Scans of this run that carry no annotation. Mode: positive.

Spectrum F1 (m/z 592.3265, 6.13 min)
146.981 999
533.264 455
387.287 311
534.269 283
409.268 257
531.243 116
592.332 94
207.996 87
104.106 83
388.288 64
535.260 58
533.336 58
176.991 57
405.293 55
410.290 54
148.988 51
409.350 49
485.244 47
532.253 46
179.108 45
220.937 43
314.923 42
105.109 41
300.192 41
331.256 41
353.261 41
194.997 40
262.915 40
575.662 40
313.270 39
503.284 39
181.028 38
177.010 37
381.068 37
305.136 36
515.754 36

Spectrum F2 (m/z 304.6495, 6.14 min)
240.100 999
184.074 970
125.000 956
181.025 606
136.931 414
112.992 375
104.106 346
180.953 285
269.104 271
258.046 264
266.111 260
246.053 253
210.972 250
179.054 232
208.070 232
213.241 232
208.008 225
296.061 221
193.859 218
229.105 218
273.119 218
109.100 210
143.005 210
146.070 210
166.066 210
251.090 207
282.148 203
297.131 200
91.054 196
172.956 196
221.088 196
146.959 193
179.137 193
182.028 193

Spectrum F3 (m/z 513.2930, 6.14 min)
261.082 999
111.088 913
393.257 898
415.202 854
132.114 796
184.070 796
183.063 782
227.055 768
177.118 753
201.054 753
217.012 724
175.035 710
254.119 710
349.062 710
380.182 695
357.113 681
379.190 681
246.084 652
403.213 652
459.197 652
372.300 637
459.312 637
494.850 637
214.128 594
443.273 594
268.951 579
340.177 579
263.054 565
441.255 565
104.106 521
279.244 521
199.039 507
214.924 507
338.828 507
250.141 463
505.228 420

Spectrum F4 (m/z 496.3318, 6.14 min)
184.072 999
185.078 198
439.013 128
395.660 119
154.808 115
291.899 110
158.963 108
251.064 108
347.102 104
337.159 93
101.056 91
368.042 91
179.100 84
332.937 84
301.137 80
197.081 79
232.934 77
313.265 77
435.302 77
124.996 75
196.035 71
317.198 71
348.969 71
261.073 68
359.211 68
375.205 68
438.192 68
442.289 68
197.048 66
359.038 62
469.269 62
423.823 60
326.854 59
408.940 59
475.211 59
184.142 55

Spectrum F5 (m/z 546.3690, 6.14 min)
546.376 999
155.066 185
184.075 179
304.191 173
132.990 170
317.102 170
445.467 170
344.227 164
425.882 164
350.164 161
223.102 158
203.023 152
121.108 149
181.020 146
395.403 146
439.205 146
95.085 144
137.076 144
324.885 138
403.317 138
544.324 135
115.965 126
195.027 126
490.301 126
427.975 123
367.039 120
455.138 120
236.147 117
398.265 117
511.123 117
234.123 114
259.054 114
365.298 114
422.820 114
489.200 114
111.078 111

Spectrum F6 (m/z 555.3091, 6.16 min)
289.153 999
233.091 250
290.156 129
307.164 84
177.028 77
308.167 33
251.103 29

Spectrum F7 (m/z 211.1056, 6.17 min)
98.984 999
136.930 229
105.067 190
176.967 184
116.994 181
147.048 178
118.956 172
165.024 172
156.053 170
154.934 164
142.965 137
118.920 128
121.097 125
172.961 116
169.086 113
153.018 80
150.999 56
140.957 51

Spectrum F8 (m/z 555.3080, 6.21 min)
289.153 999
290.157 173
233.091 154
251.057 114
287.205 108
321.750 102
369.195 100
459.242 99
197.112 92
220.937 92
293.219 85
307.172 85
356.046 85
553.419 85
177.029 83
283.906 83
140.152 80
316.078 80
194.936 79
274.116 79
192.951 77
149.056 76
335.145 76
553.382 74
359.283 72
533.266 72
104.103 71
290.262 68
417.288 68
362.193 63
158.958 62
363.209 62
370.213 62
204.941 60
290.743 59
293.168 59

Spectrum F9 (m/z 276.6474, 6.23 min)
184.075 999
104.108 382
196.941 217
139.014 211
236.985 208
133.104 205
212.982 202
175.119 195
194.933 189
138.981 186
226.971 186
192.953 180
210.954 180
151.062 177
207.239 177
112.988 174
180.956 171
131.005 168
149.019 168
229.008 168
241.050 168
99.987 165
173.053 162
240.025 162
152.942 159
248.014 153
195.901 150
275.122 150
86.096 147
113.138 147
115.989 144
167.084 144
158.036 140
185.072 140
162.945 137
226.016 134

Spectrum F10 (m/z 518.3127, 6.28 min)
184.073 999
459.243 555
460.264 306
272.054 215
106.063 191
339.157 191
313.269 173
104.110 167
125.003 167
257.104 167
250.156 162
340.159 156
395.467 156
255.116 153
460.306 153
461.263 153
204.045 150
261.069 147
307.117 147
301.199 144
429.145 141
332.161 138
454.942 138
412.360 135
459.077 132
175.971 129
466.200 129
247.259 126
415.258 126
433.290 126
446.210 126
314.269 118
415.222 118
303.015 115
325.172 112
283.088 109

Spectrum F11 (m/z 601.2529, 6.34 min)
167.980 999
409.938 872
433.212 712
345.050 702
307.023 680
184.066 659
319.665 659
449.162 659
242.021 649
320.958 627
429.739 617
195.058 606
445.260 606
341.290 595
505.245 595
367.263 585
419.377 585
374.256 574
423.229 553
496.693 553
599.160 553
335.251 542
345.169 542
598.254 532
163.145 521
234.992 521
341.132 500
504.338 500
308.087 489
225.983 478
296.921 478
341.058 478
483.187 478
505.733 478
189.040 468
309.006 457

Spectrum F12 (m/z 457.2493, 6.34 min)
417.237 999
176.991 885
266.282 274
210.968 235
451.211 195
337.270 169
284.298 163
192.956 161
228.976 146
399.228 146
195.001 129
364.976 121
145.996 113
120.965 112
270.924 109
433.203 105
136.929 101
290.932 101
416.183 98
154.940 85
234.905 81
308.945 78
292.112 76
452.202 76
172.952 70
211.101 66
306.280 64
331.165 63
260.934 61
445.269 61
218.027 60
267.302 60
138.979 59
157.032 58
197.993 58
291.130 58

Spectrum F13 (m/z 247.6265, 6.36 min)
136.932 999
210.968 301
118.930 284
154.940 277
167.040 270
146.046 253
198.963 215
180.955 178
166.945 171
192.959 168
102.919 161
172.953 161
162.950 150
205.112 150
180.910 140
201.043 137
110.971 130
157.017 127
164.942 127
155.036 123
193.053 120
211.969 96
118.918 75
95.085 55

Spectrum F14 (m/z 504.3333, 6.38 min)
445.268 999
104.108 398
446.275 243
402.244 92
124.077 89
146.982 84
447.280 80
461.266 69
105.101 67
106.063 66
263.054 65
401.240 60
195.003 59
223.929 56
321.201 56
150.122 50
339.139 50
347.217 50
414.266 50
502.322 50
240.991 49
405.214 49
446.165 49
197.990 48
267.280 48
398.146 48
203.074 47
377.092 47
385.924 47
342.965 46
462.277 46
443.248 45
250.078 43
128.061 41
261.015 41
405.254 41

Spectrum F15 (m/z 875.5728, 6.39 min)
438.296 999
439.299 415
125.056 137
389.293 133
510.601 133
517.292 131
103.061 129
476.562 121
656.251 110
294.939 106
440.280 104
305.192 102
317.169 102
482.244 100
611.957 98
659.385 98
770.207 98
184.072 96
408.196 96
558.201 96
541.852 94
873.371 94
125.098 92
155.021 92
297.289 92
591.067 92
873.072 92
104.106 90
504.351 88
651.214 88
829.990 86
622.861 84
761.313 84
384.272 82
420.288 82
650.269 78

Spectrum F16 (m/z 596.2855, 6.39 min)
207.998 999
389.303 301
535.280 126
146.980 100
120.966 92
390.310 91
509.259 88
510.259 73
411.287 70
184.073 50
594.358 38
195.004 32
453.280 31
412.290 30
536.288 30
537.291 30
315.262 29
133.097 28
208.998 27
201.173 26
236.024 26
166.126 25
391.307 25
233.190 25
266.958 25
284.121 25
418.306 25
284.295 24
372.227 24
372.073 24
515.506 23
239.058 23
247.163 23
282.032 23
119.088 22
173.058 22

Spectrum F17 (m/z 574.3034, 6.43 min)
184.073 999
389.305 574
390.306 132
133.104 114
185.137 106
185.077 93
297.261 78
173.022 68
167.115 62
104.110 61
332.219 61
137.113 60
176.975 60
391.314 60
208.007 58
417.216 58
148.117 57
242.098 57
401.023 57
445.269 57
135.118 56
147.109 56
341.007 56
121.102 55
233.220 55
95.096 54
164.108 54
288.916 54
146.109 52
209.137 52
314.294 52
315.279 52
203.178 51
236.141 51
258.111 49
187.084 48

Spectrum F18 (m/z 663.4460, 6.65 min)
343.223 999
344.228 494
355.160 233
449.149 190
184.073 184
288.927 184
401.142 181
478.196 175
505.192 172
341.199 164
547.094 164
323.205 158
398.079 158
660.463 158
365.218 155
371.244 155
317.204 152
326.210 152
655.328 149
375.235 146
337.145 144
241.081 135
325.209 132
349.866 132
448.273 132
482.361 129
393.249 126
511.132 126
625.276 123
541.796 121
267.172 118
271.165 118
395.193 112
524.272 112
645.219 112
345.210 109

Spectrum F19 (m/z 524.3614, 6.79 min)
184.073 999
104.107 286
341.305 79
506.360 56
124.999 51
185.076 50
258.109 49
105.112 33
342.308 30
507.367 22

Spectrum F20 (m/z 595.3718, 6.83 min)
505.228 999
216.186 856
155.105 791
353.067 779
392.880 766
220.923 753
267.179 727
270.187 714
400.142 714
300.906 701
288.069 688
440.094 688
549.336 675
184.075 662
465.861 662
466.243 662
592.248 662
410.217 649
518.742 649
324.899 636
283.162 623
327.873 623
593.426 623
476.931 610
223.090 597
260.941 597
357.162 597
361.262 597
275.291 584
308.989 584
342.925 584
363.198 584
142.996 571
245.114 545
519.045 545
480.837 506

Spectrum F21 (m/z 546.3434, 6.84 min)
487.280 999
104.108 620
461.262 416
462.275 253
184.072 239
120.968 235
489.297 209
341.302 195
181.022 177
443.253 177
146.979 174
381.295 172
195.008 167
204.041 167
124.072 149
461.224 149
365.127 146
462.309 146
282.052 144
282.028 135
226.947 132
491.244 128
208.002 125
301.141 123
247.234 121
392.965 118
279.074 116
342.296 116
272.889 109
446.147 109
489.269 109
133.102 107
304.910 105
451.295 105
278.961 102
405.154 102

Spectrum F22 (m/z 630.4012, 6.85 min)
571.336 999
447.348 337
146.981 194
572.337 167
448.353 154
363.210 116
353.142 92
213.170 90
183.108 89
280.173 87
288.916 86
573.367 81
534.911 80
557.298 80
285.239 75
321.272 73
141.143 70
270.311 70
469.204 70
220.928 69
104.110 68
235.135 68
346.857 68
355.235 68
331.215 66
365.196 64
103.038 63
262.921 63
401.232 63
341.217 62
394.964 58
289.930 57
427.345 57
464.346 57
495.275 57
561.393 57

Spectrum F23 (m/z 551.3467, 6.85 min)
461.258 999
462.268 785
208.000 779
184.070 606
195.937 523
281.143 428
189.161 375
120.964 369
329.179 351
107.015 345
395.478 345
115.961 327
443.038 327
445.269 327
444.258 309
479.285 303
270.108 297
342.306 297
281.176 286
225.214 279
140.145 274
487.269 274
463.257 267
469.260 267
534.368 267
393.304 262
513.149 262
373.206 256
451.498 256
341.307 250
411.823 250
505.125 250
187.143 244
418.273 244
300.913 238
363.273 238

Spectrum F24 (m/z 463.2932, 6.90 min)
294.315 999
312.324 261
392.289 97
295.317 66
448.321 60
98.984 55
155.012 48
444.367 39
172.954 38
281.106 30
125.132 29
111.118 28
399.124 28
360.208 27
397.227 27
136.932 27
292.303 27
203.040 26
216.792 25
215.090 25
243.134 25
294.363 25
401.018 25
244.205 24
137.136 23
174.932 23
291.219 23
383.133 23
125.003 22
109.099 22
222.989 22
228.079 22
262.915 21
407.312 21
198.052 21
295.086 20

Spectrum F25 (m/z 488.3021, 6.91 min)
445.270 999
176.992 758
446.273 284
120.966 121
195.003 101
427.253 91
365.302 86
177.994 85
366.305 80
447.280 79
472.279 73
428.263 59
145.999 57
461.235 56
294.317 52
488.305 50
196.021 43
173.136 42
208.927 36
429.298 33
259.089 33
367.292 33
164.817 32
355.235 32
479.250 32
178.995 32
368.986 32
228.982 30
308.955 30
448.256 30
203.066 30
445.331 30
175.103 29
120.986 29
158.101 29
346.965 28

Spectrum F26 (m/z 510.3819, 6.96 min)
104.107 999
184.073 405
125.000 157
167.978 154
449.241 138
105.109 106
166.067 62
185.078 62
467.243 53
347.154 46
204.008 44
292.926 41
98.989 39
275.182 35
293.049 35
124.938 35
129.989 34
445.261 33
455.354 33
103.956 33
237.151 33
376.864 32
169.988 32
291.120 32
264.208 31
162.955 30
125.999 30
141.165 30
469.243 30
508.257 29
103.886 29
308.175 29
121.102 28
155.009 28
169.196 28
199.033 28

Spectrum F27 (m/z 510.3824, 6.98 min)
104.107 999
184.073 787
125.002 594
508.376 166
449.240 164
98.103 142
167.976 142
238.928 136
203.997 134
145.100 130
356.305 130
127.000 126
328.868 126
105.112 124
149.866 124
97.026 118
185.075 116
295.305 114
322.182 114
123.046 112
155.010 110
338.293 108
119.082 106
452.255 104
471.379 104
175.145 102
350.883 102
158.956 96
294.317 96
259.169 94
156.071 92
361.243 92
404.777 92
449.314 92
450.250 92
322.937 90

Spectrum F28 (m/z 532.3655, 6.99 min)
473.301 999
262.919 288
472.715 219
474.304 209
146.986 188
399.247 172
356.136 161
471.336 161
105.108 159
189.095 159
433.965 156
471.388 153
264.026 148
529.351 148
216.991 145
226.947 145
473.243 140
284.949 137
450.166 137
153.003 127
247.200 124
271.116 119
455.290 116
475.293 114
326.937 108
445.370 108
478.584 108
463.261 106
530.357 106
498.322 103
104.101 100
422.226 100
326.857 95
282.897 92
223.072 90
474.231 90

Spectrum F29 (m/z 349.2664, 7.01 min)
179.141 999
180.145 229
123.080 210
109.065 176
123.096 148
193.157 144
122.070 140
137.097 129
349.272 110
135.078 97
206.171 78
199.026 76
105.071 74
124.083 74
181.159 73
275.208 72
293.222 71
149.095 69
155.085 69
178.807 60
205.158 60
131.085 59
329.179 59
121.104 57
301.158 56
110.071 54
110.088 51
150.066 44
169.018 39
209.185 39
331.276 38

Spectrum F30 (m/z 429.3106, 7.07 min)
311.313 999
161.128 885
358.193 828
267.166 813
90.974 785
345.239 785
208.154 771
311.285 771
362.152 771
184.070 756
290.096 742
257.234 728
411.187 714
293.959 699
313.300 699
357.173 657
369.197 657
158.963 643
375.181 628
278.111 614
323.244 571
307.159 557
387.223 557
387.160 528
324.204 471
368.313 442
329.107 357
364.135 257

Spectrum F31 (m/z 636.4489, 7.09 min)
184.074 999
371.257 137
185.077 108
464.328 84
355.231 77
293.168 74
331.225 72
371.187 70
418.884 70
208.981 66
434.318 65
287.195 64
336.268 64
634.436 64
225.113 63
397.213 63
98.985 62
167.112 62
482.335 60
633.399 60
139.075 57
336.914 56
487.199 55
159.036 54
226.950 54
248.209 54
289.154 53
298.893 50
356.226 49
360.918 49
393.241 49
633.359 49
518.184 48
574.330 48
379.143 47
306.172 43

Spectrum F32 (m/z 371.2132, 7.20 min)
245.112 999
131.087 165
210.108 158
149.100 149
303.203 149
171.076 147
129.067 133
189.040 133
246.114 131
102.091 127
124.050 127
117.065 124
164.081 122
134.096 120
167.063 111
135.123 104
283.189 104
260.157 102
99.085 99
143.082 99
169.024 99
121.027 97
331.240 97
118.062 95
105.062 93
369.215 90
197.137 86
296.096 84
235.068 75
163.115 68
155.083 54
143.048 47
330.238 41

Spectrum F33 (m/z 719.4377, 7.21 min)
245.113 999
184.074 630
371.185 579
371.219 400
213.119 241
441.255 231
460.870 203
233.107 193
331.247 193
369.191 193
226.949 190
515.885 190
716.450 186
372.221 183
373.084 183
500.858 183
505.322 179
202.989 176
263.128 176
382.913 172
434.878 169
716.552 165
109.023 162
270.052 162
433.265 162
349.174 158
397.243 158
353.207 155
716.493 155
427.938 152
224.937 148
355.236 148
450.936 148
717.444 148
244.979 145
385.177 145

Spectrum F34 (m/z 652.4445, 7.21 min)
184.072 999
224.106 103
307.131 79
185.082 77
550.390 77
268.087 70
451.185 69
310.927 64
104.110 60
152.942 60
609.169 57
200.946 56
211.102 56
262.935 56
282.145 55
306.253 55
536.368 55
353.209 54
650.466 54
537.432 51
296.130 50
406.228 50
162.108 49
599.272 49
355.228 48
271.087 46
306.214 46
634.482 46
239.076 45
595.347 45
175.947 44
226.953 44
556.096 44
218.927 42
354.298 42
473.348 42

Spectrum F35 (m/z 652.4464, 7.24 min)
184.072 999
329.219 239
517.125 222
158.960 212
185.076 202
278.178 195
608.250 185
239.184 182
125.000 175
243.946 175
417.870 175
238.123 161
391.251 161
122.103 158
135.049 158
226.947 158
635.389 158
627.214 155
244.974 151
200.947 141
224.090 141
334.883 141
251.124 135
538.350 135
478.379 131
522.838 131
525.371 131
330.907 128
390.881 124
597.359 124
649.452 121
399.903 118
539.538 118
384.845 114
471.881 114
357.245 111

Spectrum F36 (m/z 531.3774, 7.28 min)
422.430 999
262.922 805
473.329 749
140.956 708
255.109 708
184.076 694
203.062 694
305.065 680
209.127 569
324.887 569
201.071 555
263.198 527
294.979 513
529.359 472
288.913 458
528.343 458
387.147 430
403.204 430
336.925 375
469.345 347
322.160 333

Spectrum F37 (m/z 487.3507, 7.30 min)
367.185 999
471.310 852
403.275 744
333.209 695
427.275 627
385.191 597
357.263 587
232.949 539
219.071 529
484.378 500
421.278 490
285.060 470
293.870 470
377.799 470
285.184 450
133.111 441
472.313 441
391.199 431
107.964 421
419.193 421
145.105 411
368.187 401
401.301 401
361.254 392
445.283 372
360.899 362
419.319 362
450.259 353
485.311 343
353.195 323
140.187 313
327.073 313
485.092 313
257.142 304
327.113 304
335.068 304

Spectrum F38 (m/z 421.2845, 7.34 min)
403.280 999
404.286 460
147.042 307
184.075 194
207.055 186
358.318 183
222.119 180
272.172 172
193.087 162
275.066 162
321.140 156
258.075 151
385.268 151
332.195 148
402.291 148
385.157 145
216.142 143
205.121 137
313.198 135
172.940 132
225.035 127
363.304 124
353.204 121
405.286 121
207.789 118
321.194 118
419.312 113
227.778 108
399.144 105
329.132 100
395.173 100
386.283 97
265.143 94
354.868 86
398.861 86
403.429 73

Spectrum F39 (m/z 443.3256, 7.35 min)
123.081 999
128.958 895
156.034 850
269.134 850
379.980 850
265.218 820
122.092 805
180.964 776
209.073 746
186.947 731
254.824 731
184.109 671
244.927 641
311.279 641
398.206 641
318.105 612
220.928 477
401.270 462
184.077 432
339.198 343
167.019 328
385.177 313
222.936 283

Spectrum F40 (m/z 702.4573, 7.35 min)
184.072 999
479.825 166
309.157 150
294.943 142
541.856 142
632.753 135
416.253 130
362.930 128
561.125 128
268.117 126
397.162 123
107.966 116
448.859 112
344.186 109
321.126 107
699.511 107
554.164 104
520.847 100
685.304 100
185.077 97
385.247 95
686.450 93
158.966 90
589.298 90
404.261 88
700.469 83
395.205 81
464.869 81
365.934 78
227.950 76
619.497 74
632.818 74
345.232 71
353.216 64
353.190 57
184.171 55

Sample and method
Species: Acropora yongei
Instrument: maXis
Study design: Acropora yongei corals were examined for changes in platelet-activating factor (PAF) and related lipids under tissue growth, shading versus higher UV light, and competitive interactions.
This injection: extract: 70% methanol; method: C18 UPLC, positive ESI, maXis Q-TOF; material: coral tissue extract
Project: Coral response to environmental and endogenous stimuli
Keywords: coral, bleaching, growth, ontogeny
